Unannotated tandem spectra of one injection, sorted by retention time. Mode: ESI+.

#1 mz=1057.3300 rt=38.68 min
| m/z | rel. int. |
|---|---|
| 1037.8395 | 999 |
| 1013.5408 | 659 |
| 1047.4991 | 658 |
| 485.2899 | 406 |
| 926.1757 | 371 |
| 977.3672 | 352 |
| 353.1981 | 322 |
| 872.0040 | 310 |
| 573.1327 | 300 |
| 925.5541 | 274 |

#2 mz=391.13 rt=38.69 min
| m/z | rel. int. |
|---|---|
| 148.9580 | 999 |
| 278.9682 | 374 |
| 166.9020 | 248 |
| 371.9784 | 114 |
| 113.0574 | 58 |

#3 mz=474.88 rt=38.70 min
| m/z | rel. int. |
|---|---|
| 267.7335 | 999 |
| 289.7067 | 812 |
| 165.0783 | 758 |
| 221.0549 | 552 |
| 265.1636 | 496 |
| 430.7104 | 456 |
| 199.0626 | 395 |
| 177.1212 | 353 |
| 209.0981 | 330 |
| 429.0752 | 311 |

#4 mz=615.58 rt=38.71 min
| m/z | rel. int. |
|---|---|
| 480.8686 | 999 |
| 606.8191 | 441 |
| 355.7852 | 294 |
| 377.8237 | 233 |
| 598.4816 | 197 |
| 472.3820 | 183 |
| 385.1150 | 161 |
| 562.7470 | 147 |
| 221.0800 | 142 |
| 584.8511 | 130 |

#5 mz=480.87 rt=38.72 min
| m/z | rel. int. |
|---|---|
| 472.2645 | 999 |
| 221.0305 | 211 |
| 242.9861 | 160 |
| 309.2700 | 158 |
| 265.1646 | 148 |
| 176.9756 | 123 |
| 230.2859 | 96 |
| 199.0063 | 88 |
| 273.7053 | 69 |
| 436.7500 | 55 |

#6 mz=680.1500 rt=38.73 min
| m/z | rel. int. |
|---|---|
| 661.0199 | 999 |
| 663.2885 | 957 |
| 662.1360 | 817 |
| 566.4241 | 432 |
| 652.2640 | 362 |
| 618.7796 | 272 |
| 648.4052 | 228 |
| 567.5488 | 221 |
| 623.2217 | 217 |
| 383.3031 | 189 |

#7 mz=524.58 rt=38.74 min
| m/z | rel. int. |
|---|---|
| 515.8145 | 999 |
| 452.7090 | 656 |
| 453.3274 | 423 |
| 374.7642 | 55 |
| 516.9685 | 32 |
| 507.3698 | 29 |
| 497.3097 | 26 |
| 353.2481 | 21 |

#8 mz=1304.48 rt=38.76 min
| m/z | rel. int. |
|---|---|
| 1285.7271 | 999 |
| 1234.8354 | 428 |
| 1284.5361 | 340 |
| 1233.6223 | 314 |
| 1268.0568 | 301 |
| 1270.7244 | 282 |
| 1266.8057 | 276 |
| 1278.7201 | 276 |
| 1287.6006 | 242 |
| 1193.1499 | 220 |

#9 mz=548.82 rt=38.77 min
| m/z | rel. int. |
|---|---|
| 436.7613 | 999 |
| 428.1769 | 651 |
| 199.1409 | 252 |
| 363.6780 | 194 |
| 221.0614 | 191 |
| 265.1289 | 179 |
| 526.9039 | 146 |
| 341.6605 | 136 |
| 177.1100 | 129 |
| 309.1332 | 128 |

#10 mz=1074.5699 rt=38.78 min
| m/z | rel. int. |
|---|---|
| 1057.4092 | 999 |
| 1058.3903 | 209 |
| 1056.7924 | 117 |
| 1013.3508 | 43 |
| 335.1995 | 43 |
| 441.2072 | 40 |
| 529.1052 | 37 |
| 705.2532 | 36 |
| 969.3870 | 36 |
| 353.1655 | 36 |

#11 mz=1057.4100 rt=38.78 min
| m/z | rel. int. |
|---|---|
| 1013.1007 | 999 |
| 969.5490 | 732 |
| 573.2486 | 586 |
| 861.6859 | 567 |
| 291.1268 | 434 |
| 1025.3781 | 423 |
| 749.4941 | 389 |
| 518.9175 | 379 |
| 414.8403 | 369 |
| 687.2913 | 342 |

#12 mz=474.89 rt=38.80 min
| m/z | rel. int. |
|---|---|
| 267.7302 | 999 |
| 165.0588 | 727 |
| 221.0997 | 683 |
| 208.9987 | 567 |
| 199.1333 | 555 |
| 243.1081 | 537 |
| 452.9996 | 482 |
| 430.6951 | 460 |
| 177.0874 | 412 |
| 429.0240 | 372 |

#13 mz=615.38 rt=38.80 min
| m/z | rel. int. |
|---|---|
| 480.8671 | 999 |
| 355.7630 | 244 |
| 606.7928 | 244 |
| 598.3271 | 231 |
| 562.8679 | 188 |
| 221.1179 | 163 |
| 472.0522 | 150 |
| 199.1306 | 138 |
| 385.1765 | 135 |
| 585.0203 | 135 |

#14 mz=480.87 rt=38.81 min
| m/z | rel. int. |
|---|---|
| 472.2809 | 999 |
| 221.1349 | 275 |
| 243.2400 | 232 |
| 177.1023 | 132 |
| 428.1339 | 131 |
| 458.7732 | 114 |
| 199.1912 | 98 |
| 274.0980 | 77 |
| 463.3385 | 74 |
| 265.0520 | 63 |

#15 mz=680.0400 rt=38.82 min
| m/z | rel. int. |
|---|---|
| 661.3667 | 999 |
| 662.4050 | 451 |
| 626.8631 | 415 |
| 663.3351 | 312 |
| 586.4106 | 293 |
| 618.9432 | 281 |
| 616.2554 | 276 |
| 643.1388 | 259 |
| 623.2134 | 250 |
| 485.2157 | 226 |

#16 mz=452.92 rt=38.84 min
| m/z | rel. int. |
|---|---|
| 165.0238 | 999 |
| 221.1359 | 754 |
| 408.8589 | 751 |
| 243.1277 | 709 |
| 177.1033 | 658 |
| 199.1639 | 650 |
| 209.1557 | 605 |
| 265.0456 | 491 |
| 444.1923 | 468 |
| 431.0476 | 429 |

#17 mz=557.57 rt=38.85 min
| m/z | rel. int. |
|---|---|
| 548.8132 | 999 |
| 436.6590 | 203 |
| 437.3143 | 121 |
| 363.8463 | 84 |
| 540.2162 | 60 |
| 341.8354 | 58 |
| 428.1108 | 51 |
| 221.1776 | 47 |
| 527.5024 | 47 |
| 319.7939 | 43 |

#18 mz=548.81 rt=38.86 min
| m/z | rel. int. |
|---|---|
| 436.7454 | 999 |
| 428.1605 | 798 |
| 221.0566 | 297 |
| 199.1282 | 228 |
| 341.7014 | 176 |
| 313.1833 | 159 |
| 353.1064 | 152 |
| 504.8029 | 150 |
| 177.0378 | 138 |
| 265.1688 | 135 |

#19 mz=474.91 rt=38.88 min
| m/z | rel. int. |
|---|---|
| 165.0634 | 999 |
| 209.0199 | 933 |
| 221.1066 | 872 |
| 177.0377 | 839 |
| 243.0729 | 808 |
| 333.3309 | 606 |
| 229.7441 | 529 |
| 265.0185 | 519 |
| 199.1065 | 514 |
| 452.7372 | 448 |

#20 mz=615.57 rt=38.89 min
| m/z | rel. int. |
|---|---|
| 480.9008 | 999 |
| 606.8765 | 460 |
| 355.7973 | 295 |
| 563.0368 | 204 |
| 598.4663 | 192 |
| 472.0805 | 168 |
| 385.1195 | 160 |
| 585.0475 | 160 |
| 221.1202 | 136 |
| 341.2709 | 121 |

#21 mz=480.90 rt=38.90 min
| m/z | rel. int. |
|---|---|
| 472.3305 | 999 |
| 243.0722 | 193 |
| 221.1270 | 180 |
| 436.8493 | 117 |
| 397.0999 | 101 |
| 309.0144 | 99 |
| 265.0318 | 90 |
| 287.0880 | 67 |
| 427.8935 | 54 |
| 458.8310 | 42 |

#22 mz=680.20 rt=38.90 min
| m/z | rel. int. |
|---|---|
| 627.0295 | 999 |
| 661.4950 | 613 |
| 662.5299 | 390 |
| 663.4578 | 386 |
| 660.6920 | 258 |
| 652.4705 | 231 |
| 635.5242 | 216 |
| 486.8568 | 200 |
| 644.9902 | 173 |
| 621.0850 | 161 |

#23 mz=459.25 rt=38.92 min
| m/z | rel. int. |
|---|---|
| 177.1024 | 999 |
| 133.0049 | 810 |
| 415.1784 | 597 |
| 371.2361 | 592 |
| 265.1245 | 362 |
| 221.0185 | 330 |
| 309.1731 | 311 |
| 353.1314 | 280 |
| 327.2415 | 221 |
| 441.2505 | 175 |

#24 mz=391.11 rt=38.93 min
| m/z | rel. int. |
|---|---|
| 148.9032 | 999 |
| 279.0279 | 392 |
| 166.9147 | 284 |
| 372.0189 | 129 |
| 260.7921 | 88 |
| 112.9985 | 65 |
| 260.1730 | 29 |

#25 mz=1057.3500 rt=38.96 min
| m/z | rel. int. |
|---|---|
| 1038.0353 | 999 |
| 1013.3925 | 798 |
| 1018.4465 | 748 |
| 749.3556 | 746 |
| 353.2353 | 667 |
| 969.4049 | 585 |
| 529.4211 | 452 |
| 1041.7981 | 410 |
| 997.8303 | 404 |
| 731.5746 | 381 |

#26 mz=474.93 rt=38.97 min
| m/z | rel. int. |
|---|---|
| 221.1768 | 999 |
| 430.9232 | 554 |
| 209.1202 | 388 |
| 199.1985 | 382 |
| 452.8982 | 360 |
| 164.9690 | 341 |
| 290.1657 | 210 |
| 265.1230 | 207 |
| 242.8996 | 205 |
| 428.9646 | 202 |

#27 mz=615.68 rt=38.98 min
| m/z | rel. int. |
|---|---|
| 480.8835 | 999 |
| 606.8442 | 730 |
| 355.8239 | 296 |
| 377.7737 | 291 |
| 598.4479 | 250 |
| 563.1133 | 206 |
| 273.7097 | 204 |
| 472.4299 | 197 |
| 585.0541 | 169 |
| 221.1007 | 150 |

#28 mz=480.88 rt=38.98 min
| m/z | rel. int. |
|---|---|
| 472.1626 | 999 |
| 458.6707 | 252 |
| 221.1622 | 211 |
| 243.1763 | 202 |
| 472.8513 | 141 |
| 309.0792 | 105 |
| 264.9999 | 104 |
| 450.1757 | 102 |
| 459.3349 | 95 |
| 397.2957 | 84 |

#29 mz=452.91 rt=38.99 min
| m/z | rel. int. |
|---|---|
| 221.1224 | 999 |
| 165.0282 | 628 |
| 289.6848 | 607 |
| 431.0770 | 485 |
| 199.1411 | 428 |
| 209.0911 | 386 |
| 177.0612 | 368 |
| 429.0049 | 337 |
| 243.1708 | 335 |
| 133.0557 | 288 |

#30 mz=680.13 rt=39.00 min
| m/z | rel. int. |
|---|---|
| 661.3426 | 999 |
| 663.2986 | 525 |
| 635.1610 | 483 |
| 636.3998 | 333 |
| 627.1328 | 300 |
| 662.2893 | 274 |
| 586.0544 | 269 |
| 652.3384 | 244 |
| 660.4077 | 238 |
| 619.1295 | 219 |

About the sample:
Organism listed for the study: Uncultured marine microbial community
Acquired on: LTQ
Setting: water column depth 140 m
Material: marine particulate organic matter
Extract: intact polar lipids
Method: positive ionization, LTQ
Study: Intact Polar Lipids from Marine Particulate Org Surface
